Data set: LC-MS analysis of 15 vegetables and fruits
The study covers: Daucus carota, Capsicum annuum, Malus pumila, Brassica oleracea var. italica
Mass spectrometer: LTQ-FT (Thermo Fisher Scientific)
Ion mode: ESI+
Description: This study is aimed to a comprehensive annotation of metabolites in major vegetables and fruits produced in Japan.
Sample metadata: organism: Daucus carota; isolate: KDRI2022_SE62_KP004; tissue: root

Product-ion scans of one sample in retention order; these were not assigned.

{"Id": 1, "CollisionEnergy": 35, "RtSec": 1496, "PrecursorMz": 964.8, "ions": [[946.7, 4282], [832.2, 10000], [766.2, 3953], [760.1, 1597], [739.4, 4421], [657.9, 1226], [479.3, 1974], [427.5, 1379]]}

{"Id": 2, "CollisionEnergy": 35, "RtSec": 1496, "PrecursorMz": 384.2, "ions": [[366.1, 715], [269.2, 230], [264.1, 434], [263.0, 217], [252.9, 343], [237.0, 350], [132.0, 10000]]}

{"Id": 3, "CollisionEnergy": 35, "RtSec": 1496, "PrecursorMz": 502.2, "ions": [[485.3, 1011], [484.3, 1260], [370.9, 7686], [370.3, 3242], [294.9, 3767], [259.0, 1660], [238.9, 10000], [208.9, 6147], [162.7, 1304], [144.9, 967]]}

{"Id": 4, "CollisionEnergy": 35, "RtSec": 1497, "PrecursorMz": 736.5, "ions": [[718.3, 9741], [670.2, 2600], [645.4, 5098], [630.1, 2859], [627.2, 4526], [604.8, 2896], [574.4, 1796], [554.9, 1748], [446.3, 2405], [280.1, 10000]]}

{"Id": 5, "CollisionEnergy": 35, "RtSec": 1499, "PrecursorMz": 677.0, "ions": [[659.5, 4443], [616.7, 5859], [615.0, 4973], [611.4, 6011], [562.5, 10000], [547.4, 4988], [515.0, 6646], [495.1, 4448], [455.0, 4888], [421.0, 4341]]}

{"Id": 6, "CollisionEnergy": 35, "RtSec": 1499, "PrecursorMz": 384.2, "ions": [[366.0, 1124], [264.0, 363], [263.2, 204], [253.0, 392], [132.0, 10000]]}

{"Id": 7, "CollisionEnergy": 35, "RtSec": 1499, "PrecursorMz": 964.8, "ions": [[914.8, 4463], [833.4, 3540], [783.2, 6328], [748.1, 6743], [520.0, 3899], [497.4, 2957], [428.9, 10000], [389.2, 4089], [349.1, 9150], [304.2, 5991]]}

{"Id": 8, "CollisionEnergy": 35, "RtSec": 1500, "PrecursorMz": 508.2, "ions": [[490.1, 10000], [418.2, 460], [387.0, 581], [379.1, 660], [323.0, 800], [311.1, 1147], [196.9, 7471], [180.9, 510], [179.0, 4221], [146.9, 1891]]}

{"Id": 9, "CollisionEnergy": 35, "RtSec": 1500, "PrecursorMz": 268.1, "ions": [[135.9, 10000]]}

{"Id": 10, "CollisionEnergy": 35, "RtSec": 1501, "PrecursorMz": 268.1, "ions": [[135.9, 10000]]}

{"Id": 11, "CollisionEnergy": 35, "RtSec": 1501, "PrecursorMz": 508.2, "ions": [[490.1, 10000], [473.1, 927], [387.1, 943], [379.1, 879], [369.2, 1987], [340.8, 822], [323.1, 1744], [197.0, 7495], [179.0, 4661], [147.0, 3174]]}

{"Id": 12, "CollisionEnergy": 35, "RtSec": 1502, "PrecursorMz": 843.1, "ions": [[824.4, 4104], [770.2, 6499], [722.2, 5278], [711.6, 3474], [709.0, 4448], [679.3, 2507], [614.3, 2354], [575.7, 4189], [518.0, 3953], [420.5, 10000]]}

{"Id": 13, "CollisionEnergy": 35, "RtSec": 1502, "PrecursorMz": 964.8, "ions": [[920.6, 4521], [918.5, 1532], [831.2, 10000], [784.2, 4680], [649.1, 6533], [327.9, 4475]]}

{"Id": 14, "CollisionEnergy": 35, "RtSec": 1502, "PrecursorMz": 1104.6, "ions": [[922.7, 1678], [893.0, 10000], [681.0, 3430], [648.7, 6426]]}

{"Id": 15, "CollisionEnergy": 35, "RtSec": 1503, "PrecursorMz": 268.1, "ions": [[135.9, 10000]]}

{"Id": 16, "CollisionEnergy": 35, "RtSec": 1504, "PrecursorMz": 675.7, "ions": [[666.3, 10000], [657.4, 5190], [640.3, 6025], [631.0, 5151], [614.5, 2610], [609.2, 3523], [539.2, 2715], [514.3, 9238], [503.2, 4773], [417.1, 2250]]}

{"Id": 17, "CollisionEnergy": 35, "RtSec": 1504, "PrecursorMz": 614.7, "ions": [[597.2, 2435], [596.0, 10000], [482.6, 2783], [467.3, 3901], [453.2, 1626], [452.2, 2600], [401.5, 5913], [388.2, 2554], [356.3, 2020], [354.8, 1543]]}

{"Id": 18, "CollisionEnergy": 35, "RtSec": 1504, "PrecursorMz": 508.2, "ions": [[490.0, 10000], [379.2, 1193], [344.1, 501], [340.7, 898], [311.0, 1443], [305.1, 381], [293.1, 477], [197.0, 6567], [179.0, 3381], [146.9, 981]]}

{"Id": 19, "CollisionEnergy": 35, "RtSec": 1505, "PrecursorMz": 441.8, "ions": [[432.4, 9619], [425.1, 5054], [424.2, 7827], [423.0, 10000], [328.0, 3162], [327.2, 3535], [310.1, 3127], [308.0, 3230], [280.1, 2639], [269.2, 3306]]}

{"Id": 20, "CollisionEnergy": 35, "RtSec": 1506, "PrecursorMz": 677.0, "ions": [[637.3, 5200], [622.5, 10000], [579.1, 4722], [545.1, 6934], [515.3, 5854], [496.2, 5479], [448.9, 5957], [410.1, 5049], [350.1, 6782], [348.1, 8569]]}

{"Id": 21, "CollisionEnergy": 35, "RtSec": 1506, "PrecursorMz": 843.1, "ions": [[825.0, 10000], [824.1, 7974], [821.1, 5303], [745.2, 2328], [714.3, 2837], [711.9, 5493], [641.4, 2424], [585.2, 3999], [537.2, 2708], [536.3, 2795]]}

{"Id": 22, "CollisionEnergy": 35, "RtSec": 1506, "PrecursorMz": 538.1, "ions": [[520.1, 1007], [409.0, 7222], [334.0, 10000], [317.0, 585], [306.1, 833], [231.1, 728]]}

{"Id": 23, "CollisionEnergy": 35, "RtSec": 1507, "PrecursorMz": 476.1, "ions": [[355.0, 10000], [337.1, 1995], [217.0, 208], [163.0, 6821], [144.9, 349]]}

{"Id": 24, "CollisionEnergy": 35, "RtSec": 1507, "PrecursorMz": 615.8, "ions": [[597.2, 10000], [571.4, 5679], [484.3, 7603], [454.0, 7344], [450.5, 6240], [439.1, 8442], [386.2, 5186], [385.4, 5601], [383.1, 3936], [270.5, 4346]]}

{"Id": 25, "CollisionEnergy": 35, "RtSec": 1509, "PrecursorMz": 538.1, "ions": [[520.2, 1108], [409.1, 7256], [334.0, 10000], [317.1, 428], [306.1, 1002], [231.1, 627]]}

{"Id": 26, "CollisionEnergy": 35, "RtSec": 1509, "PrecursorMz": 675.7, "ions": [[657.1, 5879], [640.2, 7134], [544.7, 4390], [530.2, 5293], [525.9, 5703], [521.2, 4756], [513.2, 10000], [506.8, 5894], [452.9, 4944], [245.0, 6094]]}

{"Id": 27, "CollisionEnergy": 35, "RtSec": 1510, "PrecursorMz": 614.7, "ions": [[596.3, 10000], [552.7, 3735], [534.1, 3320], [485.4, 4575], [468.2, 3357], [453.1, 2788], [451.7, 3389], [364.1, 2861], [356.1, 5273], [181.8, 3572]]}

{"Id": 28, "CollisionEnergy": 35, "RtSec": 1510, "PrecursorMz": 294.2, "ions": [[276.1, 10000], [249.2, 320], [248.5, 308], [132.0, 465]]}

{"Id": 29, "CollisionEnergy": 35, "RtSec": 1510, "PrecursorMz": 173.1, "ions": [[155.0, 3140], [145.0, 2734], [131.8, 10000], [131.0, 1858], [128.9, 1080], [126.9, 1920], [117.0, 935], [114.7, 703], [94.9, 536], [58.8, 648]]}

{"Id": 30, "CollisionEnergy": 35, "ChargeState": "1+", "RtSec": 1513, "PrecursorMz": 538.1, "ions": [[520.1, 1060], [409.1, 7163], [334.0, 10000], [317.1, 401], [306.1, 1129], [231.0, 562]]}

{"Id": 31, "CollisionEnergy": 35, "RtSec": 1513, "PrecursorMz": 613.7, "ions": [[596.5, 4294], [595.1, 6572], [588.2, 5503], [569.6, 8140], [540.6, 10000], [484.2, 7290], [413.9, 4233], [409.4, 3911], [355.2, 8394], [307.8, 4309]]}

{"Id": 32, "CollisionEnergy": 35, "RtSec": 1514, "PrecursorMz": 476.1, "ions": [[459.2, 221], [355.0, 10000], [337.1, 2527], [259.0, 233], [163.0, 6143], [145.0, 387]]}

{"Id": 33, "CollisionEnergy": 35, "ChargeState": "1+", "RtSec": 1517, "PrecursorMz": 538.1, "ions": [[521.0, 1753], [410.1, 7500], [409.1, 3936], [335.0, 10000], [334.0, 6685], [318.1, 501], [307.0, 900], [306.0, 830], [232.1, 445], [230.9, 809]]}

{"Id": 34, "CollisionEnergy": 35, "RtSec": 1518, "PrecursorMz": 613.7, "ions": [[595.1, 5400], [570.3, 3525], [532.8, 3171], [503.0, 2102], [484.1, 8667], [480.7, 2949], [480.0, 2257], [451.1, 6060], [450.0, 2418], [355.1, 10000]]}

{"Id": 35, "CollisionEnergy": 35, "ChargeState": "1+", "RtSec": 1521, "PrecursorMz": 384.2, "ions": [[366.1, 1266], [132.0, 10000]]}

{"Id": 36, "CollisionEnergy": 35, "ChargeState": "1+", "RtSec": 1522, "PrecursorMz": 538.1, "ions": [[521.1, 2219], [410.1, 9668], [409.0, 5361], [335.1, 10000], [334.1, 8193], [318.2, 396], [317.1, 415], [307.1, 1261], [306.1, 952], [231.0, 658]]}

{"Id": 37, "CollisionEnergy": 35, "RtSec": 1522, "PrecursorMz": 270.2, "ions": [[253.1, 10000], [252.4, 2991]]}

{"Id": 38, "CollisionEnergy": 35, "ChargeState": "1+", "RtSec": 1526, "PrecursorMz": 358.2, "ions": [[340.8, 4111], [340.2, 1777], [326.2, 448], [294.8, 10000], [258.7, 3503], [208.9, 606], [208.2, 338], [196.2, 900], [149.9, 360], [114.9, 787]]}

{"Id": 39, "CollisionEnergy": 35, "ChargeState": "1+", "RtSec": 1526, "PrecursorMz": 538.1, "ions": [[521.1, 1353], [410.1, 7129], [409.1, 3445], [335.0, 10000], [334.0, 6226], [318.2, 545], [317.2, 296], [307.1, 728], [306.0, 685], [231.0, 471]]}

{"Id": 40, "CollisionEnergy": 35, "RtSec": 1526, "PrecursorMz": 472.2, "ions": [[454.2, 6899], [439.3, 3020], [340.1, 1323], [339.1, 2468], [310.1, 1405], [264.0, 10000], [246.2, 1248], [245.1, 1241], [244.1, 1991], [220.8, 1713]]}

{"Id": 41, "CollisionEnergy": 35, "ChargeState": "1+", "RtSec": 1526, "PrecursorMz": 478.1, "ions": [[459.9, 2327], [357.0, 10000], [354.9, 911], [339.1, 5146], [332.2, 371], [331.1, 334], [316.1, 454], [315.3, 385], [177.0, 1886], [162.9, 451]]}

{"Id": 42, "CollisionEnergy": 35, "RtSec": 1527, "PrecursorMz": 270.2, "ions": [[253.0, 10000], [252.3, 5146], [241.9, 377], [228.9, 659], [227.1, 339], [222.1, 238], [214.0, 392], [213.0, 248], [155.0, 453], [126.0, 240]]}

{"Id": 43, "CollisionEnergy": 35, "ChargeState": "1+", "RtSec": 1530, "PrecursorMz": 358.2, "ions": [[340.6, 4622], [339.8, 767], [294.8, 10000], [258.9, 2045], [258.2, 1360], [226.0, 462], [208.8, 824], [196.0, 1509], [150.0, 310], [114.8, 518]]}

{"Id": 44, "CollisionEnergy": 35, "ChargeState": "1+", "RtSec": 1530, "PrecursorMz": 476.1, "ions": [[355.0, 10000], [337.1, 1045], [162.9, 8799], [144.9, 401]]}

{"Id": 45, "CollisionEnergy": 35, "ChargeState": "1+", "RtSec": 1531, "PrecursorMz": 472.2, "ions": [[454.4, 5249], [443.6, 9014], [425.9, 4829], [416.3, 4548], [411.9, 3958], [410.5, 4492], [355.5, 3735], [310.3, 3779], [289.3, 3716], [264.1, 10000]]}

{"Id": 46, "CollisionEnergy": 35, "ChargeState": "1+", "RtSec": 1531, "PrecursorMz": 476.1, "ions": [[460.1, 1996], [357.0, 10000], [355.0, 820], [339.0, 5498], [332.2, 500], [331.1, 724], [315.9, 589], [194.9, 620], [177.1, 1493], [163.0, 1460]]}

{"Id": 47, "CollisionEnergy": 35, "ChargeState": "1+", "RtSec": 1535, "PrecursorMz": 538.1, "ions": [[520.2, 1240], [409.1, 7310], [334.1, 10000], [317.0, 461], [306.0, 1208], [231.0, 612]]}

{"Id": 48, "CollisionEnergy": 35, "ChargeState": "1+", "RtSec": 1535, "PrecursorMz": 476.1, "ions": [[460.0, 2134], [357.0, 10000], [354.9, 1418], [339.0, 5317], [332.2, 333], [315.9, 1681], [194.9, 791], [177.0, 1268], [164.0, 309], [163.0, 1508]]}

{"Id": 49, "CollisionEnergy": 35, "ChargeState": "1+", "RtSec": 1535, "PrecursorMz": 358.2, "ions": [[349.3, 767], [340.4, 9424], [326.1, 856], [312.1, 670], [295.0, 10000], [258.8, 2783], [258.2, 1107], [208.8, 1192], [196.1, 858], [114.8, 729]]}

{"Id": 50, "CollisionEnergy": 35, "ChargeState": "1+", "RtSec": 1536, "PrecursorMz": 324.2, "ions": [[268.1, 10000], [212.1, 336]]}

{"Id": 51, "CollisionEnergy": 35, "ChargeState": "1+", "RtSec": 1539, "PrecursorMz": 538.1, "ions": [[520.2, 1052], [409.0, 7241], [334.0, 10000], [317.1, 507], [306.0, 1129], [231.1, 674]]}

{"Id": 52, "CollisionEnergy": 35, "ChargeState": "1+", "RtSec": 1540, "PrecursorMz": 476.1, "ions": [[459.2, 326], [356.0, 10000], [355.1, 4941], [344.1, 267], [163.9, 6782], [162.9, 8198], [145.9, 203], [144.9, 354]]}

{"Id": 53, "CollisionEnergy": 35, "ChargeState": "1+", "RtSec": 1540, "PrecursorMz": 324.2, "ions": [[268.1, 10000], [212.1, 273]]}

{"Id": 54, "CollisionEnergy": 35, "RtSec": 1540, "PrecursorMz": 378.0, "ions": [[360.1, 290], [334.1, 987], [333.1, 460], [318.9, 286], [317.8, 10000], [275.9, 920], [273.9, 1183], [257.9, 3213], [248.8, 236], [189.0, 216]]}

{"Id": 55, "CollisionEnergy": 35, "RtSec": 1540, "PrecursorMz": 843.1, "ions": [[663.2, 8257], [620.3, 5776], [576.0, 6465], [551.3, 10000], [549.4, 8296], [455.2, 3296], [379.8, 6216]]}

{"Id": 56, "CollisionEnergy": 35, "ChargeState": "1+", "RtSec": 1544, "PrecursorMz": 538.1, "ions": [[520.1, 1108], [409.0, 7080], [334.0, 10000], [317.1, 435], [306.0, 1238], [231.1, 578]]}

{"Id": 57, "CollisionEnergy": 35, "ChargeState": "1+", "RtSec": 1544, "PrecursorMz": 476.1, "ions": [[458.3, 201], [355.9, 10000], [354.9, 4104], [163.9, 6147], [163.0, 9814], [146.0, 379], [144.9, 484]]}

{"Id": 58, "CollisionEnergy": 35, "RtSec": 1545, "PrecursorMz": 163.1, "ions": [[144.7, 10000], [127.0, 216], [116.9, 226], [107.0, 221]]}

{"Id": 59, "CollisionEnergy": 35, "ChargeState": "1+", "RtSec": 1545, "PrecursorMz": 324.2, "ions": [[268.1, 10000], [212.0, 284]]}

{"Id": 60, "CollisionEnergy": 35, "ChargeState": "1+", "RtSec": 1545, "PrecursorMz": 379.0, "ions": [[360.9, 502], [333.1, 405], [318.8, 10000], [277.0, 729], [274.9, 1030], [259.0, 527], [216.9, 1254], [214.9, 2722]]}

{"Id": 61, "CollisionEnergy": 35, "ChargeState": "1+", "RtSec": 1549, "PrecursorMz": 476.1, "ions": [[355.9, 8691], [355.0, 5664], [338.2, 250], [164.0, 5444], [163.0, 10000], [145.9, 226], [144.9, 466]]}

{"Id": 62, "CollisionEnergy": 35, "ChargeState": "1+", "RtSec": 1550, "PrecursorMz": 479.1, "ions": [[461.1, 4185], [358.0, 10000], [357.2, 4763], [355.9, 5142], [340.2, 6260], [316.9, 8643], [315.8, 3721], [195.1, 5205], [164.0, 5322], [162.9, 5757]]}

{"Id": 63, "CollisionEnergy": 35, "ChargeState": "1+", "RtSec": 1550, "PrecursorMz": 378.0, "ions": [[334.2, 320], [333.2, 536], [319.0, 324], [317.9, 10000], [275.9, 1395], [273.9, 920], [258.0, 3633], [215.9, 278]]}

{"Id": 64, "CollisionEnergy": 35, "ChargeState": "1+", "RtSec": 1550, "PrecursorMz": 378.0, "ions": [[361.0, 515], [333.2, 271], [318.9, 10000], [276.8, 1061], [274.9, 1243], [259.0, 574], [216.8, 1252], [215.0, 2463]]}

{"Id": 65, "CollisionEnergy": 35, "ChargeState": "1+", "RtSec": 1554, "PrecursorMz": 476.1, "ions": [[354.9, 8311], [337.2, 252], [162.9, 10000], [145.0, 372]]}

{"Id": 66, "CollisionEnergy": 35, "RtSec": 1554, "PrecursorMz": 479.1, "ions": [[358.1, 8418], [357.1, 5693], [355.9, 5288], [340.2, 3628], [317.0, 10000], [315.9, 4651], [196.0, 5132], [195.0, 5537], [164.0, 5098], [163.0, 6460]]}

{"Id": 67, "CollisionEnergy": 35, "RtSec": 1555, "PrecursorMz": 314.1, "ions": [[296.9, 10000], [296.2, 3796], [136.0, 349], [134.9, 2075]]}

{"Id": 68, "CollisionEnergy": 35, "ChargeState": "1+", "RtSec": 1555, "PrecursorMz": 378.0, "ions": [[360.9, 1034], [333.1, 696], [318.9, 10000], [317.9, 709], [277.0, 1130], [274.8, 1395], [259.1, 395], [216.9, 1165], [214.9, 2998]]}

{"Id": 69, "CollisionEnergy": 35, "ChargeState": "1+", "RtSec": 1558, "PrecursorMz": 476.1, "ions": [[354.9, 8882], [162.9, 10000], [145.0, 509]]}

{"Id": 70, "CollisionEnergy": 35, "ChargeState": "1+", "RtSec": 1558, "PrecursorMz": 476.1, "ions": [[357.1, 8120], [355.9, 4929], [354.9, 4824], [339.1, 4387], [315.9, 10000], [284.0, 2766], [195.0, 8101], [176.9, 2527], [164.0, 3665], [162.9, 8149]]}

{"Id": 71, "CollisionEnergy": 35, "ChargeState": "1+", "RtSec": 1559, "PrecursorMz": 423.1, "ions": [[414.2, 2358], [413.4, 1559], [405.2, 3904], [404.1, 1781], [386.1, 3503], [377.3, 4990], [358.5, 10000], [350.1, 2164], [331.7, 1675], [261.1, 2476]]}

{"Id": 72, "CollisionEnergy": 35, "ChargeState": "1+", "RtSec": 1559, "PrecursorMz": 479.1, "ions": [[461.1, 3589], [358.0, 9106], [356.9, 4348], [356.0, 4558], [340.2, 3599], [316.9, 10000], [316.0, 7104], [196.0, 4890], [195.0, 6631], [162.9, 4478]]}

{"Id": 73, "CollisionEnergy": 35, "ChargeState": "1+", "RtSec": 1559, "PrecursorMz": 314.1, "ions": [[296.8, 10000], [296.1, 1151], [295.5, 444], [134.9, 2179]]}

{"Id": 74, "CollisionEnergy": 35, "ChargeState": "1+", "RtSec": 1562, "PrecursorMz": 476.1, "ions": [[355.0, 8755], [337.1, 241], [162.9, 10000], [144.9, 484]]}

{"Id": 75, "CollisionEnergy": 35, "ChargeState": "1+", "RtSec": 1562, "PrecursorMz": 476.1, "ions": [[460.0, 2322], [357.1, 7271], [356.0, 2708], [355.0, 2773], [339.1, 3625], [315.9, 10000], [284.1, 2898], [195.0, 6997], [177.0, 2517], [162.9, 4946]]}

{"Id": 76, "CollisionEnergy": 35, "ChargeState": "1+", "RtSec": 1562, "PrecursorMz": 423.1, "ions": [[404.9, 6250], [385.8, 1165], [377.3, 4270], [358.6, 10000], [349.8, 848], [331.9, 1276], [317.8, 1560], [294.2, 1517], [261.1, 2407], [259.9, 1989]]}

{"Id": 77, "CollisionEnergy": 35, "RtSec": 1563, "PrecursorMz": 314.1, "ions": [[296.8, 10000], [296.1, 2227], [134.9, 1829], [134.3, 300]]}

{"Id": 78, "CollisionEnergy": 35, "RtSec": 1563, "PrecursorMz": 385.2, "ions": [[375.9, 780], [367.1, 10000], [360.0, 824], [341.3, 1190], [295.0, 1338], [265.1, 2153], [264.2, 1495], [252.8, 8794], [175.1, 941], [162.9, 795]]}

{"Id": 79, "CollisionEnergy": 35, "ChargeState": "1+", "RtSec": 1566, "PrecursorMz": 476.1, "ions": [[460.0, 2727], [357.0, 10000], [356.1, 2507], [355.0, 2761], [339.0, 6211], [315.8, 8628], [284.1, 2551], [195.0, 7285], [177.0, 2468], [162.9, 4202]]}

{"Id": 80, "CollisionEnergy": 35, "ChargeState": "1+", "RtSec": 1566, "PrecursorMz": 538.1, "ions": [[520.2, 1321], [409.0, 7563], [334.0, 10000], [317.2, 324], [306.0, 1081], [231.0, 580]]}

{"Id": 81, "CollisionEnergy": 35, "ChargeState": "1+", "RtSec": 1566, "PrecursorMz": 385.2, "ions": [[367.2, 10000], [349.0, 1022], [295.0, 2198], [265.2, 1626], [264.2, 1296], [258.9, 637], [254.0, 906], [252.9, 7368], [222.9, 1143], [199.0, 865]]}

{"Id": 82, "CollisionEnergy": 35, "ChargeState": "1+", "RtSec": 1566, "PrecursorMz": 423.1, "ions": [[414.6, 4119], [405.0, 8882], [387.3, 3000], [385.7, 3188], [377.1, 4661], [358.5, 10000], [331.7, 2803], [261.0, 5991], [260.0, 8042], [171.9, 3120]]}

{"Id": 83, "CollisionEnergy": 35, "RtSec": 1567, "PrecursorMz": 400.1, "ions": [[268.1, 6836], [136.0, 10000]]}

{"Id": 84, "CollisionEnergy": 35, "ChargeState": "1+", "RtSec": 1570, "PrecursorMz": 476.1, "ions": [[355.9, 10000], [354.9, 3379], [163.9, 6064], [162.9, 8706], [145.9, 307], [145.0, 593]]}

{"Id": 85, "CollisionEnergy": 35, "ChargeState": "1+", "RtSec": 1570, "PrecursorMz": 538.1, "ions": [[520.2, 873], [409.0, 7031], [334.0, 10000], [317.1, 327], [306.1, 933], [231.0, 608]]}

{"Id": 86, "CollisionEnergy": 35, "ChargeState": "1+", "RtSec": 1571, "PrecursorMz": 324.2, "ions": [[268.1, 10000], [212.0, 340]]}

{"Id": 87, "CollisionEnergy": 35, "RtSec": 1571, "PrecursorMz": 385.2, "ions": [[375.8, 1241], [373.2, 1678], [367.1, 10000], [366.5, 1545], [364.0, 878], [349.2, 883], [341.5, 1219], [325.1, 815], [252.9, 5601], [222.9, 1680]]}

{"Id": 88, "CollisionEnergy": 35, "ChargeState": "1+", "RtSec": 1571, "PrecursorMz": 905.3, "ions": [[887.1, 1055], [743.1, 7456], [449.2, 10000], [431.1, 3545], [413.1, 1719], [395.2, 859], [383.1, 1059], [329.0, 951], [299.0, 1113], [287.1, 6182]]}

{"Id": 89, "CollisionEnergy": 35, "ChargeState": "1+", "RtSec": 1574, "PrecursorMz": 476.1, "ions": [[459.1, 265], [356.0, 9429], [355.1, 4036], [163.9, 7031], [162.9, 10000], [145.9, 202], [145.1, 458]]}

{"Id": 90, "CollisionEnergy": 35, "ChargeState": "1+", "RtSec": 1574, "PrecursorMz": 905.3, "ions": [[743.2, 10000], [611.0, 573], [449.2, 7520], [431.1, 3162], [413.2, 1320], [383.1, 1355], [353.1, 789], [329.1, 461], [299.2, 737], [287.0, 5806]]}

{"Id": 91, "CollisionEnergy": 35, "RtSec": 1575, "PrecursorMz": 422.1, "ions": [[404.1, 986], [386.1, 434], [260.0, 10000], [170.9, 3376]]}

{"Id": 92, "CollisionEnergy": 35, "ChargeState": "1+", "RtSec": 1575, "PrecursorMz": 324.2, "ions": [[268.2, 10000], [212.0, 260]]}

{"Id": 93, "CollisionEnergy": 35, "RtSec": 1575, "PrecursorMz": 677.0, "ions": [[639.5, 8457], [597.3, 4297], [529.0, 7573], [511.3, 10000], [478.0, 8555], [401.4, 4270], [394.9, 4265], [358.2, 7437], [319.2, 4001], [295.3, 3789]]}

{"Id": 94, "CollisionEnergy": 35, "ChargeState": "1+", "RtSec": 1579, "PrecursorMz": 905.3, "ions": [[887.2, 394], [743.1, 10000], [449.1, 4939], [431.1, 1941], [413.1, 607], [395.2, 299], [383.2, 616], [353.2, 455], [329.2, 411], [287.1, 7222]]}

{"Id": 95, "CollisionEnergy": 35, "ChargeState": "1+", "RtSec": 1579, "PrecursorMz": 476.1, "ions": [[355.9, 10000], [354.9, 3086], [164.0, 5610], [162.9, 7910], [144.9, 229]]}

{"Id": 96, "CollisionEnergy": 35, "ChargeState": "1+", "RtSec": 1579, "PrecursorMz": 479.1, "ions": [[460.9, 4097], [358.1, 10000], [357.1, 5127], [340.2, 8037], [316.9, 6538], [316.1, 4316], [285.0, 2659], [196.0, 4116], [195.0, 6445], [162.9, 2220]]}

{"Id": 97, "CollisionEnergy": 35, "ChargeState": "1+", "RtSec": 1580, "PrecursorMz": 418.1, "ions": [[400.2, 4929], [374.2, 10000], [356.2, 3745], [338.2, 818], [332.2, 2966], [170.1, 2340], [152.0, 1295], [135.9, 256], [133.9, 536]]}

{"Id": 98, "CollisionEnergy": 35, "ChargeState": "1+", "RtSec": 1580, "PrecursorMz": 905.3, "ions": [[744.1, 6738], [743.1, 10000], [450.2, 1854], [449.1, 5742], [432.3, 1016], [431.1, 1339], [413.1, 937], [299.2, 858], [288.1, 2321], [287.1, 8066]]}

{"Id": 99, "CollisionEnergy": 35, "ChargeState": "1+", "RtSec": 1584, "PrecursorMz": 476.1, "ions": [[354.9, 8613], [162.9, 10000], [144.9, 395]]}

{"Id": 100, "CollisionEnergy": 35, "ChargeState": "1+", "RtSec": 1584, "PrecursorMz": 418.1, "ions": [[400.1, 5493], [382.2, 223], [374.2, 10000], [356.1, 4080], [338.1, 687], [332.1, 2744], [170.0, 2474], [152.0, 1479], [135.9, 207], [134.0, 492]]}
